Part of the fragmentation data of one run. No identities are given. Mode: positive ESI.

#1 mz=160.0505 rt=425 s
W below 10%: 142.037,103.022,129.028,105.037
M 10-30%: 132.052,117.027,131.042
S 30-70%: 143.046,160.050,115.023
Vs above 70% of base peak: 130.036

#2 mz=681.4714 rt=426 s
W below 10%: 311.283,297.266,511.454,109.070,299.245,95.052,211.185,551.329,137.106,285.227,123.086
M 10-30%: 495.264
S 30-70%: 510.457
Vs above 70% of base peak: 509.453

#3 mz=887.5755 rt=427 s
W below 10%: 645.346,725.439,198.952,194.975,647.364,646.355,726.440,509.450
Vs above 70% of base peak: 887.574

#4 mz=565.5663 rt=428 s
W below 10%: 565.563,284.278,312.310,328.331,300.297,563.365
M 10-30%: 311.299,327.324,299.292,309.314,283.268,281.282
Vs above 70% of base peak: 282.265,310.298

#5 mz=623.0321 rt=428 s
W below 10%: 351.949,541.008,289.930,457.979
M 10-30%: 475.989,393.963,455.982,415.967,413.970,331.942
S 30-70%: 477.985,558.015
Vs above 70% of base peak: 540.004,623.032

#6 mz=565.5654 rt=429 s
W below 10%: 328.330,312.310,284.282,565.566,300.298,284.254
M 10-30%: 283.267,311.301,309.314,281.280,299.290,327.325
Vs above 70% of base peak: 282.266,310.298

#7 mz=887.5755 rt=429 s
W below 10%: 725.432,631.333,509.454,659.364,645.349,194.980,726.445,383.228,190.879,299.246
Vs above 70% of base peak: 887.574

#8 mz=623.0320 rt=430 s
W below 10%: 541.006,351.949,289.929,353.946
M 10-30%: 475.989,393.963,455.983,413.970,415.966,331.944
S 30-70%: 477.985,558.015
Vs above 70% of base peak: 540.004,623.031

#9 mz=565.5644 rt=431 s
W below 10%: 328.332,300.294,284.282,312.305,565.566,563.366
M 10-30%: 299.292,283.267,311.302,327.325,281.283,309.317
Vs above 70% of base peak: 282.265,310.298

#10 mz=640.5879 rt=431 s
W below 10%: 256.220,312.283,285.251,638.594,281.233,145.074,120.935
M 10-30%: 255.215,284.253,640.586,311.282
Vs above 70% of base peak: 283.249

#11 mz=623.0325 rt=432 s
W below 10%: 289.929,541.007,457.978
M 10-30%: 393.963,475.990,455.983,413.970,331.943,415.965,351.949
S 30-70%: 477.985,558.014
Vs above 70% of base peak: 540.004,623.032

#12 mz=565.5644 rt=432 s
W below 10%: 565.566,312.308,284.280,328.328,300.294,211.070
M 10-30%: 281.280,309.312,327.325,299.291
S 30-70%: 311.302,283.269
Vs above 70% of base peak: 282.266,310.298

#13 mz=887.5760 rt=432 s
W below 10%: 725.441,631.339,726.435,509.445,646.346,645.363,717.450,659.365,510.450
Vs above 70% of base peak: 887.576

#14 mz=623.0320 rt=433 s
W below 10%: 541.007,289.930,457.980
M 10-30%: 475.989,393.964,455.983,413.971,415.965,331.942,351.950
S 30-70%: 477.984,558.015
Vs above 70% of base peak: 540.004,623.031

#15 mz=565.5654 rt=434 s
W below 10%: 284.276,328.328,300.300,312.310,565.558,231.112
M 10-30%: 327.325,309.314,283.268,299.293,281.280
S 30-70%: 311.302
Vs above 70% of base peak: 310.298,282.265

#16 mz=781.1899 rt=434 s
W below 10%: 361.019,300.050,431.081,122.066,301.047,223.045,359.019,284.995,105.038
M 10-30%: 355.058,356.061,357.060,299.048
Vs above 70% of base peak: 781.191

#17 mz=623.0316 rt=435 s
W below 10%: 541.007,351.950,289.930,457.977
M 10-30%: 393.963,475.989,455.983,413.970,331.943,415.966
S 30-70%: 477.986,558.015
Vs above 70% of base peak: 540.004,623.031

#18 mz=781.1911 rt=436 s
W below 10%: 361.014,285.996,122.065,300.046,359.022,607.385
M 10-30%: 355.060,356.062,357.057,299.048,223.044,105.037,284.995
Vs above 70% of base peak: 781.191

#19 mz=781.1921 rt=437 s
W below 10%: 431.081,281.037
M 10-30%: 355.061,356.059,357.056,359.016,223.045,299.050,361.015,105.038,300.051,371.090,122.066
Vs above 70% of base peak: 781.190

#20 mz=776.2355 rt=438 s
M 10-30%: 356.062,284.995,371.093,357.061,300.049,429.081,341.007,360.017,281.035,225.027
S 30-70%: 299.049,359.017,223.045
Vs above 70% of base peak: 355.061

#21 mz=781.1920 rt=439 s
M 10-30%: 663.449,551.322,607.390,495.258,355.060,725.432,356.058,664.457,198.951,299.048
S 30-70%: 122.067,105.037,357.057
Vs above 70% of base peak: 781.191

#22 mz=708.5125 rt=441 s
M 10-30%: 496.270,511.458,196.989,439.208,311.286,609.392
S 30-70%: 552.330,663.458,608.396,664.456
Vs above 70% of base peak: 551.327,495.264,194.982,607.393

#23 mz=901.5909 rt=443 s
W below 10%: 645.342,659.366,617.309,725.432,646.346,726.439,660.361
Vs above 70% of base peak: 901.589

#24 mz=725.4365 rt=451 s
W below 10%: 687.448,216.962,608.388,483.212,439.198,552.328
M 10-30%: 551.498,551.328,495.261,607.391
S 30-70%: 725.434,198.953,686.441
Vs above 70% of base peak: 685.437

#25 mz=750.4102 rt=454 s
W below 10%: 194.980,713.388,198.954,695.339,750.416,693.348,747.609,383.299
M 10-30%: 712.387
S 30-70%: 711.384,710.384
Vs above 70% of base peak: 709.384

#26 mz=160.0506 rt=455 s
W below 10%: 131.042,142.039,103.022,116.028,133.060
M 10-30%: 143.046,132.052,115.023,117.027
S 30-70%: 160.050
Vs above 70% of base peak: 130.037

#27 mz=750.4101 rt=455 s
W below 10%: 194.982,713.388,709.298,198.958,695.350,693.346,195.983,748.504,411.203,653.334
M 10-30%: 712.382
S 30-70%: 711.383,710.386
Vs above 70% of base peak: 709.384

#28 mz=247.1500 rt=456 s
W below 10%: 107.029,154.048,120.051,83.024,125.060,103.021,153.040,245.111
M 10-30%: 148.060,165.091
Vs above 70% of base peak: 124.057

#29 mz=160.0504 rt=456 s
W below 10%: 142.037,128.019,105.036,158.033
M 10-30%: 132.053,115.022,117.027,131.040
S 30-70%: 160.050,143.046
Vs above 70% of base peak: 130.036

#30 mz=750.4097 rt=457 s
W below 10%: 713.387,695.358,194.983,693.352,750.409,198.953,694.346,383.315
M 10-30%: 712.384
S 30-70%: 711.381,710.387
Vs above 70% of base peak: 709.382

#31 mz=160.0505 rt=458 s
W below 10%: 142.038
M 10-30%: 160.051,117.027,132.052,115.023,131.042
S 30-70%: 143.045
Vs above 70% of base peak: 130.036

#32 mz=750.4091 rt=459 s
W below 10%: 713.388,198.954,695.348,194.987,709.282,693.353,653.329,709.615,445.276,655.326
M 10-30%: 712.383
S 30-70%: 711.381,710.386
Vs above 70% of base peak: 709.383

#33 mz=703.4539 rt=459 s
W below 10%: 510.453,531.433,195.985,532.437,95.051,176.968,511.459,211.184,461.222,137.104,123.087
M 10-30%: 509.452,703.455
Vs above 70% of base peak: 194.981

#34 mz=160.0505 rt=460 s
W below 10%: 142.037,131.041,129.028,144.050,133.058,158.037
M 10-30%: 115.024,160.049,117.026,132.051
S 30-70%: 143.047
Vs above 70% of base peak: 130.036

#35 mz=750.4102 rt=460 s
W below 10%: 713.386,695.348,194.983,693.346,653.317,750.406
M 10-30%: 712.386
S 30-70%: 711.382,710.386
Vs above 70% of base peak: 709.384

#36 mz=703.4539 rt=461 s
W below 10%: 510.456,531.436,195.985,211.185,176.970,109.071,532.445,95.052,475.241,123.089,511.460
M 10-30%: 509.455,703.456
Vs above 70% of base peak: 194.981

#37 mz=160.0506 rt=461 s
W below 10%: 158.035,131.039,91.019,118.033
M 10-30%: 143.046,132.052,115.023,117.026
S 30-70%: 160.051
Vs above 70% of base peak: 130.036

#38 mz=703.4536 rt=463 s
W below 10%: 510.458,176.968,195.983,532.440,531.434,109.070,511.458,81.034,211.189,111.083,475.236
M 10-30%: 509.452,703.454
Vs above 70% of base peak: 194.981

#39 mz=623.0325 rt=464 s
W below 10%: 541.004,351.951,289.929,457.977
M 10-30%: 475.989,393.963,455.981,413.969,415.966,331.943
S 30-70%: 477.984,558.015
Vs above 70% of base peak: 540.004,623.031

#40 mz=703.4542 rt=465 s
W below 10%: 510.456,531.436,195.986,176.970,532.442,196.986,299.047,355.055,95.052,475.234,211.186
M 10-30%: 509.452,703.452
Vs above 70% of base peak: 194.981

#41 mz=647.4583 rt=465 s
W below 10%: 147.090,291.101,442.286,348.172,591.403,403.232,189.142,158.939,329.155,349.180,244.109
M 10-30%: 441.286,347.170
Vs above 70% of base peak: 647.459

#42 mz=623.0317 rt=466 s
W below 10%: 351.953,541.008,289.929,457.980
M 10-30%: 475.991,393.963,455.984,415.965,413.971,331.944
S 30-70%: 477.986,558.015
Vs above 70% of base peak: 540.004,623.032

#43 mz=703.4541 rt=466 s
W below 10%: 510.462,531.434,195.985,176.968,109.068,95.052,511.460,532.436,137.104,479.235,123.088
M 10-30%: 509.452,703.459
Vs above 70% of base peak: 194.981

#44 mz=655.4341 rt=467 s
W below 10%: 446.267,269.229,559.461,213.139,70.028,255.118
M 10-30%: 283.249,311.283,297.267,244.110
S 30-70%: 461.295,445.264
Vs above 70% of base peak: 460.289,655.432

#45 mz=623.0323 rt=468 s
W below 10%: 541.006,289.930,351.952,457.977
M 10-30%: 475.990,393.963,455.982,413.970,415.966,331.943
S 30-70%: 477.985,558.016
Vs above 70% of base peak: 540.004,623.032

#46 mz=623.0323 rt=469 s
W below 10%: 351.950,541.006,289.929,287.934
M 10-30%: 475.990,393.964,455.983,331.942,415.967,413.969
S 30-70%: 477.985,558.016
Vs above 70% of base peak: 540.004,623.033

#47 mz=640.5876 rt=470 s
W below 10%: 312.286,256.222,285.253,107.937,523.472,637.379,354.317,638.540
M 10-30%: 640.589,311.282,284.252
S 30-70%: 255.216
Vs above 70% of base peak: 283.249

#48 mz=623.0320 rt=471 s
W below 10%: 289.929,351.951,541.007,291.925
M 10-30%: 393.963,475.990,455.982,415.966,413.968,331.943
S 30-70%: 477.984,558.016
Vs above 70% of base peak: 540.003,623.031

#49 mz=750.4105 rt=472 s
W below 10%: 713.393,693.356,695.350,694.351,655.315,750.405
M 10-30%: 712.383
S 30-70%: 711.382,710.387
Vs above 70% of base peak: 709.383

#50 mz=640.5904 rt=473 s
W below 10%: 256.221,107.934
M 10-30%: 255.216,640.583,312.286,284.255
S 30-70%: 311.284
Vs above 70% of base peak: 283.249

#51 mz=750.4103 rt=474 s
W below 10%: 713.395,693.354,695.352,694.356,750.417
M 10-30%: 712.385
S 30-70%: 711.383,710.386
Vs above 70% of base peak: 709.383

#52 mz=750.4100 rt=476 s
W below 10%: 713.387,693.355,653.317
M 10-30%: 712.384
S 30-70%: 711.383,710.385
Vs above 70% of base peak: 709.383

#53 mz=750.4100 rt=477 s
W below 10%: 713.389,693.354,750.410
M 10-30%: 712.385
S 30-70%: 711.382,710.386
Vs above 70% of base peak: 709.383

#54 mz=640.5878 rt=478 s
W below 10%: 312.288,256.217,179.047,545.449,285.250
M 10-30%: 284.253,311.283,640.586,255.216
Vs above 70% of base peak: 283.249

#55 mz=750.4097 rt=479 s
W below 10%: 713.387,693.354,750.411,695.356,694.359
M 10-30%: 712.385
S 30-70%: 711.382,710.386
Vs above 70% of base peak: 709.383

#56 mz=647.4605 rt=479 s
W below 10%: 147.090,291.101,442.294,591.396,348.171,403.232,385.230,479.265,592.398,292.108,189.142
M 10-30%: 441.286,347.166
Vs above 70% of base peak: 647.459

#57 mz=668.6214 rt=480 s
W below 10%: 309.269,551.503,613.568,665.415,665.345,226.936,209.057
M 10-30%: 668.621,284.252,312.283
Vs above 70% of base peak: 283.249,311.283

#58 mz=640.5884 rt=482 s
W below 10%: 256.222,285.252,312.288,638.279
M 10-30%: 255.215,640.591,284.253
S 30-70%: 311.282
Vs above 70% of base peak: 283.248

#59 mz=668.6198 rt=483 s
W below 10%: 313.295,666.603,285.256,551.503,132.958,310.273,383.123
M 10-30%: 312.284,284.256,309.267
S 30-70%: 668.617
Vs above 70% of base peak: 311.281,283.249

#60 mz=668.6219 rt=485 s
W below 10%: 666.610,309.265,90.943
M 10-30%: 284.255,668.621,312.285
Vs above 70% of base peak: 311.282,283.249

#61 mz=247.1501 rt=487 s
W below 10%: 107.029,83.024,189.091,125.060,149.060,154.046
M 10-30%: 148.060,165.090
Vs above 70% of base peak: 124.057

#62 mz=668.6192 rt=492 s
W below 10%: 158.938,473.272,666.598,665.357,313.283,132.960
M 10-30%: 312.286,668.622,284.252,309.267
Vs above 70% of base peak: 311.282,283.249

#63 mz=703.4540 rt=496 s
W below 10%: 663.460,531.435,701.401,510.455,496.265,195.988,475.233,176.971
M 10-30%: 509.457,703.448,607.397,551.326,495.263
Vs above 70% of base peak: 194.982

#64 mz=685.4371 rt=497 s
W below 10%: 311.285
Vs above 70% of base peak: 685.437

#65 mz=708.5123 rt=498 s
W below 10%: 194.978,553.340,440.197,665.464,497.267
M 10-30%: 496.263,664.459,439.198
S 30-70%: 663.454,608.394,552.329
Vs above 70% of base peak: 551.325,495.262,607.390

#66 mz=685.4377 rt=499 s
W below 10%: 311.281
Vs above 70% of base peak: 685.437

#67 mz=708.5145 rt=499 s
W below 10%: 609.396,553.332,665.455,383.137,497.273
M 10-30%: 496.264,439.197
S 30-70%: 663.455,552.329,664.456,608.395
Vs above 70% of base peak: 551.327,495.262,607.389

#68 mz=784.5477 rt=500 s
W below 10%: 106.041,123.069
M 10-30%: 608.399,664.458,552.329,496.268,439.198
S 30-70%: 607.392,124.057,551.328,663.454,495.263
Vs above 70% of base peak: 122.066,105.038

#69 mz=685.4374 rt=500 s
Vs above 70% of base peak: 685.437

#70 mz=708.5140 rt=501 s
W below 10%: 553.329,497.268,440.201,665.464,609.394
M 10-30%: 664.457,496.265,439.201
S 30-70%: 663.454,608.396,552.330
Vs above 70% of base peak: 607.391,551.327,495.262

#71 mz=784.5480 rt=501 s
W below 10%: 496.266,609.401,665.462
M 10-30%: 608.392,664.460,552.328,123.070
S 30-70%: 607.390,124.057,551.328,663.455,495.262
Vs above 70% of base peak: 122.066,105.037

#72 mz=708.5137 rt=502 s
W below 10%: 553.334,497.272,609.397,665.458,440.205
M 10-30%: 664.459,496.267,439.200
S 30-70%: 663.455,552.331,608.394
Vs above 70% of base peak: 551.328,495.263,607.391

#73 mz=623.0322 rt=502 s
W below 10%: 541.011,289.931,351.952,373.956
M 10-30%: 393.964,455.984,475.988,415.966,413.968,331.943
S 30-70%: 477.985,558.016
Vs above 70% of base peak: 540.003,623.032

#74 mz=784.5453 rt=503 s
W below 10%: 609.395
M 10-30%: 608.395,664.456,496.263,123.071,106.041
S 30-70%: 551.327,663.453,495.264,552.330
Vs above 70% of base peak: 105.037,122.066,607.390,124.057

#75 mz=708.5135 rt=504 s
W below 10%: 553.331,665.455,609.398,497.266,440.200
M 10-30%: 664.458,439.199
S 30-70%: 663.455,608.393,552.330,496.268
Vs above 70% of base peak: 551.327,495.262,607.391

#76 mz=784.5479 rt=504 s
W below 10%: 106.040,609.395
M 10-30%: 552.331,496.262,123.071
S 30-70%: 495.263,663.451,664.455,608.392
Vs above 70% of base peak: 105.037,122.066,124.057,607.393,551.328

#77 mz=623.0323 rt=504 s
W below 10%: 351.949,167.977,373.955,353.944
M 10-30%: 475.990,393.964,455.982,413.968,331.944,415.967
S 30-70%: 558.013,477.985
Vs above 70% of base peak: 540.004,623.031

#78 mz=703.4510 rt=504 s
W below 10%: 109.069,608.386,531.432,195.984
M 10-30%: 509.453,439.196,701.407,552.328,703.454
S 30-70%: 194.981,663.454
Vs above 70% of base peak: 607.389,551.327,495.263

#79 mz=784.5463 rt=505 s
W below 10%: 106.041,609.396
M 10-30%: 608.397,552.328,123.069,496.262
S 30-70%: 551.326,607.389,663.453,495.260,664.458
Vs above 70% of base peak: 122.066,105.037,124.057

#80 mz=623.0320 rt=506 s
W below 10%: 457.978,541.006,289.930
M 10-30%: 558.014,475.990,455.983,415.966,413.972,351.948,331.943
S 30-70%: 477.984,393.963
Vs above 70% of base peak: 540.003,623.031

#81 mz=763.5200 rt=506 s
W below 10%: 607.394,102.095,664.464,608.398,439.199,226.933,664.307
M 10-30%: 495.267,551.330,663.450
Vs above 70% of base peak: 101.038

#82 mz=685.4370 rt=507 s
Vs above 70% of base peak: 685.437

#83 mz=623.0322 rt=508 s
W below 10%: 289.928,287.935
M 10-30%: 475.991,455.985,393.963,413.971,415.965,541.011,331.943,351.950
S 30-70%: 477.983,558.016
Vs above 70% of base peak: 623.032,540.004

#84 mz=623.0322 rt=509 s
W below 10%: 541.005,331.941,351.948,289.927,311.934
M 10-30%: 393.964,475.991,455.983,413.970,415.967
S 30-70%: 477.985,558.013
Vs above 70% of base peak: 540.003,623.033

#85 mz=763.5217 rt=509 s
W below 10%: 194.981,102.040,551.323,552.341,102.098,664.451,207.933
M 10-30%: 607.386,663.457
Vs above 70% of base peak: 101.038

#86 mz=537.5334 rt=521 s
W below 10%: 256.247,284.275,300.296,90.942,158.942,537.528,311.280,226.932
M 10-30%: 283.267,299.292,281.281
Vs above 70% of base peak: 282.265

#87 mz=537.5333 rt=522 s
W below 10%: 158.939,256.249,284.281,311.282,300.293,535.317,90.941,105.038,122.067
M 10-30%: 283.269,281.281,299.293
Vs above 70% of base peak: 282.265

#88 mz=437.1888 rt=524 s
W below 10%: 267.098,90.942
M 10-30%: 105.040
Vs above 70% of base peak: 437.186

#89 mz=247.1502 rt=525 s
W below 10%: 165.089,83.023,125.061,189.091,149.058,120.050
M 10-30%: 148.061,107.028
Vs above 70% of base peak: 124.057

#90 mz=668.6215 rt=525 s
W below 10%: 309.269,313.287,285.255,158.938,310.268,107.934,666.600,437.181
M 10-30%: 668.618,312.287,284.253,226.933
Vs above 70% of base peak: 283.248,311.283

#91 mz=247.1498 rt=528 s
W below 10%: 107.028,83.024,125.060,189.091,154.048,149.061,123.059
M 10-30%: 148.061,165.088
Vs above 70% of base peak: 124.057

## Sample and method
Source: Staphylococcus sp.
Mass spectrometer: impact HD
Preparation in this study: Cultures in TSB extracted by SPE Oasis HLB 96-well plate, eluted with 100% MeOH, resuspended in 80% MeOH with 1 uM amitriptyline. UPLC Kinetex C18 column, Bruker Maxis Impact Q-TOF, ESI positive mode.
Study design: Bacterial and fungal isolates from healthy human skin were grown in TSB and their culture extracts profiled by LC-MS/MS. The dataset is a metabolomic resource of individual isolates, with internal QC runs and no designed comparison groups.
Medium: TSB
Extract: SPE HLB, 100% MeOH elution
Material: culture extract of skin isolate
Setting: human skin isolate
Study: Human Skin Microbiome Isolates
MassIVE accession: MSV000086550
